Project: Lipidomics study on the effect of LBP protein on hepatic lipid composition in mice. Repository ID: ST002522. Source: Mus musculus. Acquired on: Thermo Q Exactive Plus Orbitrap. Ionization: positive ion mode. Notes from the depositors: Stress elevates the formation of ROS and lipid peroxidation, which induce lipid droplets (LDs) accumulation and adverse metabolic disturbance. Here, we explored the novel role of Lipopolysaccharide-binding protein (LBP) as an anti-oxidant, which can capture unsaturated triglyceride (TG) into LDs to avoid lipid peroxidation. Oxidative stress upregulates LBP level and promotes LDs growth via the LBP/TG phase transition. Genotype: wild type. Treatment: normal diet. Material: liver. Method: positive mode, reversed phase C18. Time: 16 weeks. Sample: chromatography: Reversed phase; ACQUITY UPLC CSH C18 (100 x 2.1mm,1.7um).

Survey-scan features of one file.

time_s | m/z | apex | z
664 | 882.5246 | 2.0e5 | -
664 | 629.5580 | 1.8e5 | -
664 | 277.9114 | 8.4e4 | -
664 | 434.8545 | 8.1e4 | -
665 | 902.8204 | 8.4e5 | 1
665 | 848.7741 | 6.4e5 | 1
665 | 834.6029 | 6.0e5 | 1
665 | 900.8054 | 6.0e5 | 1
665 | 904.8351 | 5.6e5 | 1
665 | 872.7743 | 5.1e5 | 1
665 | 850.7887 | 4.7e5 | 1
665 | 852.8050 | 4.5e5 | 1
665 | 880.8361 | 3.2e5 | 1
665 | 898.7895 | 3.1e5 | 1
665 | 826.6365 | 2.2e5 | 1
665 | 846.7583 | 2.1e5 | 1
665 | 924.8039 | 1.6e5 | -
665 | 930.8518 | 1.3e5 | -
665 | 926.8185 | 1.3e5 | -
665 | 922.7898 | 1.3e5 | -
665 | 928.8362 | 1.1e5 | -
665 | 906.7652 | 8.4e4 | -
665 | 760.2246 | 7.6e4 | -
665 | 424.3653 | 7.6e4 | -
666 | 879.7452 | 4.8e5 | -
666 | 550.6313 | 3.1e5 | 1
666 | 732.5574 | 2.4e5 | 1
666 | 724.5293 | 2.0e5 | -
666 | 825.7779 | 1.6e5 | -
666 | 896.7229 | 1.1e5 | -
666 | 908.7812 | 8.2e4 | -
668 | 774.5449 | 9.9e5 | 1
668 | 702.5471 | 5.3e5 | 1
668 | 796.5270 | 4.7e5 | 1
668 | 804.5552 | 4.7e5 | 1
668 | 778.5785 | 4.5e5 | 1
668 | 826.5371 | 2.0e5 | -
669 | 772.6251 | 5.0e5 | 1
669 | 440.8716 | 9.8e4 | -
669 | 350.8942 | 8.1e4 | -
